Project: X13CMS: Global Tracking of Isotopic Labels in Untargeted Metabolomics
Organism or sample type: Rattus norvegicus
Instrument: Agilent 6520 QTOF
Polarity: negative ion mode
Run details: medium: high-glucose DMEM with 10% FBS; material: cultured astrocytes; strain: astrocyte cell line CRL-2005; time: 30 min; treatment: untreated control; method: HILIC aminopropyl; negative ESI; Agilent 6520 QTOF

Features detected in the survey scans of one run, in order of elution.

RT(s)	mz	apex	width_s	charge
309	480.266	4.6e3	14	-
310	481.283	4.3e3	15	-
311	201.036	1.1e4	85	-
311	182.064	3.6e3	25	-
311	243.216	3.1e3	19	-
312	293.176	3.6e3	24	-
312	505.243	2.7e3	18	-
313	857.508	3.3e3	54	-
313	491.227	3.2e3	17	-
314	371.055	1.0e4	17	-
314	567.528	3.0e3	8	-
314	286.106	2.9e3	13	-
314	183.024	2.9e3	17	-
315	504.347	7.4e3	41	1
315	245.026	4.8e3	63	-
316	421.276	1.3e4	22	1
317	209.069	3.0e3	8	-
317	218.032	2.9e3	29	-
318	429.222	9.1e3	27	-
318	249.160	6.3e3	26	-
318	156.998	3.7e3	70	-
318	233.074	3.6e3	14	-
319	485.303	5.0e3	38	-
319	321.078	3.0e3	9	-
320	251.199	7.1e3	28	-
320	480.276	2.8e3	4	-
321	75.009	6.8e3	77	-
321	171.026	5.9e3	73	-
321	298.243	5.2e3	31	-
322	461.306	1.1e4	52	1
322	291.072	7.8e3	69	-
322	451.283	3.3e3	26	-
323	533.108	3.9e3	16	-
324	419.260	4.1e3	22	-
324	279.018	3.4e3	9	-
324	262.071	3.4e3	49	-
325	97.029	2.8e3	31	-
326	278.019	7.1e3	18	-
327	258.056	5.7e3	78	-
327	270.248	3.1e3	15	-
329	303.087	2.7e3	5	-
329	176.044	2.6e3	10	-
330	282.107	3.7e3	68	-
330	295.229	3.0e3	15	-
330	491.231	2.9e3	12	-
331	183.028	3.1e3	9	-
333	72.018	7.7e3	77	-
333	459.287	3.2e3	35	-
333	280.232	2.5e3	5	-
334	449.288	4.1e3	19	-
335	99.007	3.4e3	57	-
335	264.079	2.7e3	7	-
336	293.047	7.9e3	28	-
336	479.312	6.4e3	49	-
336	475.286	3.6e3	26	-
336	68.996	3.8e3	19	-
337	323.187	3.1e3	16	-
338	382.107	2.9e3	14	-
340	133.990	3.3e3	10	-
340	649.173	3.0e3	9	-
343	144.101	5.9e3	70	-
343	457.267	4.1e3	20	-
344	457.203	4.5e3	23	-
344	483.282	3.1e3	26	-
345	277.138	5.2e3	21	-
345	282.018	3.7e3	8	-
345	668.217	3.4e3	21	-
345	147.029	2.8e3	8	-
347	238.038	6.1e3	16	-
348	273.060	5.0e3	65	-
348	405.246	3.4e3	20	-
349	212.083	3.0e3	8	-
350	888.555	3.7e3	79	-
351	421.274	2.8e3	13	-
352	509.286	8.1e3	48	-
352	165.019	3.4e3	50	-
353	226.186	5.2e3	27	-
353	119.975	4.6e3	13	-
353	199.042	4.2e3	11	-
353	221.078	3.9e3	35	-
353	553.204	3.1e3	16	-
354	425.199	3.0e3	11	-
355	95.010	1.1e4	99	-
356	125.023	1.1e4	82	-
356	862.543	7.3e3	99	-
356	245.094	7.3e3	4	-
356	859.523	4.6e3	84	-
357	283.078	1.3e4	79	-
357	226.016	4.3e3	12	-
359	85.029	1.3e4	132	-
359	280.101	1.3e4	84	-
359	450.162	4.3e3	18	-
360	115.037	4.1e3	71	-
361	269.134	9.8e3	20	-
361	132.037	5.4e3	75	-
361	293.052	4.2e3	27	-
361	321.079	3.8e3	57	-
361	393.244	3.2e3	15	-
361	513.151	3.1e3	10	-
362	177.039	4.7e3	79	-
362	413.195	3.4e3	26	-
362	270.219	3.0e3	8	-
363	333.088	9.3e3	23	-
363	263.084	4.4e3	8	-
363	226.097	4.1e3	56	-
364	833.509	7.3e3	99	-
364	225.065	7.3e3	70	-
364	43.020	6.3e3	78	-
364	450.271	4.0e3	17	-
366	142.049	4.7e3	77	-
366	449.270	1.1e4	28	-
366	629.205	1.1e4	38	1
366	237.067	3.2e3	10	-
367	144.037	1.1e4	79	-
367	383.102	4.5e3	12	-
367	270.215	3.5e3	20	-
367	222.094	3.4e3	53	-
367	401.155	3.3e3	8	-
367	401.073	3.2e3	7	-
367	97.028	3.1e3	23	-
369	102.029	6.4e3	83	-
369	835.520	3.9e3	81	-
370	269.215	1.4e4	23	-
370	479.292	7.9e3	16	-
370	163.051	4.7e3	83	-
370	834.511	3.9e3	82	-
370	402.157	3.3e3	22	-
370	297.145	3.2e3	9	-
371	450.151	4.8e3	25	-
371	190.956	4.4e3	14	-
372	219.043	5.0e3	28	-
372	863.549	3.4e3	57	-
372	481.285	3.1e3	6	-
373	299.199	9.0e3	22	1
373	176.090	7.9e3	66	-
373	465.333	7.7e3	36	-
374	203.052	9.4e3	25	-
375	269.085	7.7e3	61	-
375	437.302	7.6e3	64	-
375	291.076	3.2e3	5	-
376	176.044	3.1e3	13	-
377	347.993	2.8e3	8	-
378	239.997	4.8e3	13	-
378	294.090	2.9e3	15	-
379	387.118	7.5e3	27	-
379	308.982	5.2e3	11	-
379	293.174	5.0e3	30	-
380	363.145	4.6e3	24	-
380	389.134	3.0e3	10	-
380	267.224	2.8e3	8	-
381	138.019	5.1e3	16	-
381	312.986	4.3e3	11	-
381	481.295	3.1e3	8	-
381	389.131	3.0e3	14	-
382	413.192	3.8e3	10	-
382	304.043	3.4e3	8	-
382	249.034	2.6e3	11	-
382	265.026	9.8e3	14	-
382	406.162	7.2e3	35	-
382	367.063	5.7e3	13	-
383	104.037	2.9e3	8	-
384	145.031	8.9e3	23	-
384	269.037	8.6e3	7	-
384	331.114	4.4e3	16	-
384	300.256	2.6e3	9	-
385	269.082	9.7e3	16	-
385	357.148	4.6e3	20	-
385	282.098	2.6e3	6	-
386	633.212	4.3e3	19	-
386	300.099	2.8e3	8	-
386	559.224	2.6e3	7	-
387	299.254	1.0e4	38	-
387	124.990	5.8e3	14	-
387	267.076	4.8e3	22	-
387	379.234	3.2e3	15	-
388	393.138	8.1e3	24	-
388	351.186	3.2e3	5	-
389	347.106	8.0e3	19	-
389	212.001	7.1e3	13	-
389	413.278	3.6e3	14	-
389	327.101	3.2e3	15	-
391	108.044	7.8e3	22	-
391	543.228	5.9e3	18	-
392	223.049	1.1e4	46	-
392	385.249	7.5e3	19	-
393	254.048	5.7e3	18	-
394	485.333	7.6e3	20	-
394	138.054	6.3e3	20	-
394	350.141	4.9e3	16	-
395	378.124	1.0e4	23	-
396	242.060	6.3e3	4	-
397	212.087	5.0e3	13	-
399	470.345	5.3e3	21	-
400	339.112	7.9e3	20	-
401	612.180	6.2e3	9	-
402	483.310	7.9e3	24	-
406	351.174	8.9e3	22	-
406	125.049	7.9e3	27	-
407	634.163	9.6e3	31	-
409	482.289	1.3e4	21	-
